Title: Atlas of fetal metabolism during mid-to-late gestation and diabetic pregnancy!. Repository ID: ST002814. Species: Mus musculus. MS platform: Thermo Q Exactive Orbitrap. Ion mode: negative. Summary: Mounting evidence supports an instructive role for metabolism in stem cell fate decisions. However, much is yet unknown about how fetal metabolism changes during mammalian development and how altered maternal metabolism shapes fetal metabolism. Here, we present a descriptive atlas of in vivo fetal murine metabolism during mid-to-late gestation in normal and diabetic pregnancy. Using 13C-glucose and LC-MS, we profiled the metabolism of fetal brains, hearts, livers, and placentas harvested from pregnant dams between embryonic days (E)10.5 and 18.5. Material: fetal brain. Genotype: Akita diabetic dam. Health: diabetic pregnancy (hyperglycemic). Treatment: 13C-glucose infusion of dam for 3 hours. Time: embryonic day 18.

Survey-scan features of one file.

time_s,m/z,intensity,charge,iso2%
1474,166.111,2.1e4,-,-
1474,182.926,1.3e4,-,-
1478,242.961,3.7e4,-,-
1478,379.908,2.1e4,-,-
1482,380.905,3.7e4,-,-
1485,182.897,1.1e5,-,-
1485,169.086,1.8e4,-,-
1485,109.003,1.4e4,-,-
1489,182.999,2.3e4,-,-
1496,182.991,7.5e4,-,-
1503,241.964,2.1e4,-,-
1511,107.995,1.2e4,-,-
1514,184.893,3.7e4,-,-
1514,166.060,1.6e4,-,-
1518,182.937,1.0e5,-,-
1518,184.952,2.7e4,-,-
1522,182.925,1.7e4,-,-
1525,183.028,1.1e5,-,-
1525,94.992,4.0e4,-,-
1529,182.955,8.7e4,-,-
1529,184.952,2.7e4,-,-
1529,166.078,2.1e4,-,-
1532,182.991,9.7e4,-,-
1532,185.026,4.1e4,-,-
1532,166.109,2.8e4,-,-
1532,213.014,1.2e4,-,-
1540,182.988,9.5e4,-,-
1543,182.935,1.0e5,-,-
1543,184.933,3.4e4,-,-
1543,166.030,2.3e4,-,-
1543,182.981,2.2e4,-,-
1558,184.967,5.9e4,-,-
1565,79.956,3.1e4,-,-
1568,169.086,1.3e4,-,-
1572,183.028,1.1e5,-,-
1572,185.026,3.7e4,-,-
1576,167.053,2.1e4,-,-
1579,166.046,1.8e4,-,-
1583,182.991,9.9e4,-,-
1583,183.030,8.8e4,-,-
1583,184.987,3.6e4,-,-
1594,182.930,3.8e4,-,-
1594,185.027,3.1e4,-,-
1597,182.938,9.8e4,-,-
1601,167.052,1.9e4,-,-
1604,182.956,7.8e4,-,-
1608,94.992,2.4e4,-,-
1608,166.111,2.0e4,-,-
1608,95.004,1.2e4,-,-
1618,182.955,8.4e4,-,-
1618,167.052,2.1e4,-,-
1622,182.898,1.2e5,-,-
1622,166.032,1.8e4,-,-
1629,166.047,1.4e4,-,-
1636,184.968,2.0e4,-,-
1650,182.897,1.2e5,-,-
1650,182.993,4.0e4,-,-
1653,167.053,1.8e4,-,-
1667,116.927,5.9e4,-,-
1667,194.905,4.4e4,-,-
